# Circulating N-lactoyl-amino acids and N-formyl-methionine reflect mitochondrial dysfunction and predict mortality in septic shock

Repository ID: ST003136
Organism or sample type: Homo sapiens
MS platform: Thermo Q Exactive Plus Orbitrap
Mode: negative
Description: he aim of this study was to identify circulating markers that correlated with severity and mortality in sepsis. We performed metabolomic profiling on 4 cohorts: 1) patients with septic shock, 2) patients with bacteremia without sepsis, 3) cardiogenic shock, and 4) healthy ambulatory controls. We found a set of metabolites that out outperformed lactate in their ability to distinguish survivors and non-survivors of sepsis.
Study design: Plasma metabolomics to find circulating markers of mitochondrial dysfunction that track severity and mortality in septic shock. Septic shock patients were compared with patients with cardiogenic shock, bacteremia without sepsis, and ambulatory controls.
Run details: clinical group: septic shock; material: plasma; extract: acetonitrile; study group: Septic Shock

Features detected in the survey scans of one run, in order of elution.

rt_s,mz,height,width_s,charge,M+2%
170,130.023,5.4e5,5,-,-
170,249.062,4.6e5,11,-,-
170,300.040,3.6e5,21,-,-
170,309.083,3.1e5,12,-,-
170,100.004,2.9e5,32,-,-
170,279.109,2.3e5,9,-,-
170,169.012,2.1e5,19,-,-
170,102.020,2.0e5,26,-,-
170,278.052,1.8e5,13,-,-
170,291.072,1.2e5,13,-,-
170,264.035,1.0e5,20,-,-
170,565.136,8.3e4,8,-,-
170,227.054,8.2e4,11,-,-
170,308.099,7.6e4,11,-,-
170,159.077,6.2e4,8,-,-
171,196.048,7.2e5,12,1,-
171,261.025,2.5e5,18,-,-
171,189.017,1.6e5,20,-,-
171,117.098,1.5e5,8,-,-
171,87.036,1.1e5,14,-,-
171,203.002,1.1e5,22,-,-
171,281.062,9.6e4,11,-,-
171,199.060,9.6e4,33,-,-
171,155.046,9.4e4,12,-,-
172,340.104,2.7e5,9,-,-
172,380.063,1.7e5,9,-,-
172,178.035,1.3e5,8,-,-
172,375.106,1.3e5,9,-,-
172,312.157,1.0e5,12,-,-
172,163.061,1.0e5,12,-,-
173,352.068,1.5e6,19,1,5
173,369.094,3.4e5,20,-,-
173,372.178,2.0e5,13,-,-
173,71.050,2.0e5,25,-,-
173,93.010,1.9e5,126,-,-
173,388.075,1.9e5,11,-,-
173,296.114,1.2e5,13,-,-
173,422.136,1.2e5,18,-,-
173,287.008,1.2e5,11,-,-
173,234.081,9.3e4,19,-,-
173,491.215,8.9e4,9,-,-
175,83.025,1.1e6,58,-,-
175,532.151,4.6e5,27,1,-
175,288.049,4.1e5,13,1,-
175,182.046,4.1e5,22,-,-
175,212.129,3.9e5,19,-,-
175,178.077,2.5e5,6,-,-
175,191.010,1.9e5,14,-,-
175,504.184,1.8e5,11,-,-
175,246.992,1.8e5,53,-,-
175,689.165,1.8e5,13,1,-
175,129.014,1.5e5,12,-,-
175,277.976,1.3e5,15,-,-
175,266.067,9.5e4,11,-,-
175,156.013,9.0e4,32,-,-
175,510.235,8.0e4,11,-,-
176,178.041,5.5e5,14,-,-
176,667.183,4.7e5,11,1,-
176,267.109,2.8e5,12,-,-
176,465.249,2.3e5,32,-,-
176,300.099,2.1e5,30,-,-
176,87.012,2.1e5,9,-,-
176,291.060,2.1e5,13,-,-
176,178.067,1.4e5,12,-,-
176,178.023,1.2e5,8,-,-
176,299.078,7.7e4,20,-,-
177,179.048,6.9e5,15,-,-
177,186.041,6.8e5,18,-,-
177,180.058,4.2e5,30,-,-
177,117.052,2.7e5,7,-,-
177,178.036,1.5e5,17,-,-
177,395.065,1.4e5,15,-,-
177,265.075,1.4e5,44,-,-
177,309.102,1.3e5,8,-,-
177,125.061,9.1e4,15,-,-
178,178.043,1.1e6,15,-,-
178,147.030,6.5e5,30,-,-
178,177.971,3.9e5,5,-,-
178,178.038,2.1e5,15,-,-
178,178.129,2.1e5,12,-,-
178,129.014,1.9e5,8,-,-
178,91.040,1.6e5,9,-,-
178,216.067,1.0e5,25,-,-
178,176.764,9.9e4,6,-,-
178,263.068,9.1e4,13,-,-
178,204.088,6.9e4,9,-,-
178,219.124,6.5e4,6,-,-
179,379.091,9.2e5,18,1,-
179,147.066,5.3e5,7,1,-
179,142.066,1.8e5,26,-,-
179,324.095,1.1e5,11,-,-
179,149.082,1.0e5,9,-,-
179,228.081,9.7e4,12,-,-
179,817.857,7.3e4,12,-,-
180,121.029,9.4e5,5,-,-
180,178.131,4.3e5,11,-,-
180,177.973,3.9e5,8,-,-
180,91.030,2.8e5,26,-,-
180,460.148,2.4e5,11,-,-
180,281.089,1.5e5,11,-,-
180,190.932,1.0e5,5,-,-
180,172.077,7.1e4,24,-,-
180,129.069,6.8e4,6,-,-
182,341.110,5.3e5,11,-,-
182,284.089,4.8e5,11,1,-
182,149.047,4.8e5,12,-,-
182,361.113,1.5e5,14,-,-
182,181.059,1.1e5,13,-,-
182,200.072,8.8e4,17,-,-
183,83.025,1.0e6,18,-,-
183,147.066,5.9e5,12,1,-
183,216.034,2.5e5,13,-,-
183,425.003,1.5e5,19,-,-
183,135.031,1.2e5,6,-,-
183,463.148,1.1e5,8,-,-
183,381.031,8.8e4,28,-,-
183,356.099,6.8e4,9,-,-
183,236.971,6.3e4,12,-,-
184,200.033,3.4e5,18,1,-
184,124.002,2.2e5,28,-,-
184,162.049,8.4e4,25,-,-
184,118.041,8.2e4,34,-,-
184,406.032,7.9e4,11,-,-
184,159.086,6.5e4,13,-,-
184,233.114,6.4e4,9,-,-
185,260.054,4.3e5,18,-,-
185,392.060,2.8e5,13,-,-
185,373.078,2.5e5,9,-,-
185,447.162,1.7e5,11,-,-
185,406.993,1.6e5,18,-,-
185,355.068,1.3e5,8,-,-
185,385.090,1.1e5,11,-,-
185,456.176,1.0e5,5,-,-
185,580.132,7.2e4,15,-,-
185,262.033,6.3e4,11,-,-
186,221.067,1.3e6,9,1,-
186,153.067,3.0e5,8,-,-
186,382.091,2.0e5,9,-,-
186,297.119,1.7e5,9,-,-
186,390.037,1.3e5,13,-,-
186,297.084,7.2e4,12,-,-
186,143.071,6.8e4,15,-,-
186,389.075,6.6e4,19,-,-
187,389.095,1.8e5,13,-,-
187,422.071,1.1e5,9,-,-
187,435.040,1.0e5,7,-,-
187,314.089,8.1e4,7,-,-
187,401.058,6.4e4,19,-,-
189,236.010,6.1e5,6,-,-
189,134.895,5.7e5,4,-,-
189,405.029,5.1e5,12,-,-
189,391.033,5.0e5,13,1,-
189,141.092,4.5e5,12,-,-
189,238.007,2.0e5,5,-,-
189,237.098,1.6e5,11,-,-
189,109.041,9.3e4,34,-,-
190,195.087,3.5e5,8,-,-
190,135.067,3.3e5,7,-,-
190,91.030,2.8e5,12,-,-
190,92.026,1.9e5,13,-,-
190,303.083,1.7e5,7,-,-
190,136.028,9.2e4,8,-,-
191,92.928,1.6e6,3,-,-
191,89.025,1.2e6,8,-,-
191,117.019,9.9e5,7,-,-
191,435.089,9.7e5,6,1,-
191,71.014,7.4e5,12,-,-
191,178.132,3.0e5,7,-,-
191,413.058,3.0e5,29,-,-
191,239.009,2.0e5,12,-,-
191,199.805,1.9e5,16,-,-
191,202.072,1.4e5,12,-,-
191,235.998,6.6e4,20,-,-
192,121.030,1.6e6,12,-,-
192,112.047,6.2e5,10,-,-
192,191.013,3.5e5,29,-,-
192,177.972,3.3e5,9,-,-
192,369.050,3.0e5,13,-,-
192,422.121,2.1e5,12,-,-
192,279.053,1.8e5,6,-,-
192,278.989,1.8e5,8,-,-
192,171.043,1.2e5,5,-,-
192,315.120,7.8e4,7,-,-
193,151.040,8.7e5,7,-,-
193,135.895,3.4e5,17,-,-
193,246.044,3.3e5,10,-,-
193,465.100,1.9e5,7,-,-
193,116.973,1.9e5,17,-,-
193,168.034,1.2e5,7,-,-
193,250.949,9.4e4,6,-,-
193,110.025,9.1e4,22,-,-
194,273.075,1.2e6,8,1,36
194,171.008,6.4e5,8,-,-
194,281.115,4.0e5,8,-,-
194,129.024,3.5e5,26,-,-
194,129.023,3.1e5,19,-,-
194,172.008,3.0e5,28,-,-
194,288.922,2.8e5,8,-,-
194,111.020,2.6e5,13,-,-
194,124.988,2.2e5,9,-,-
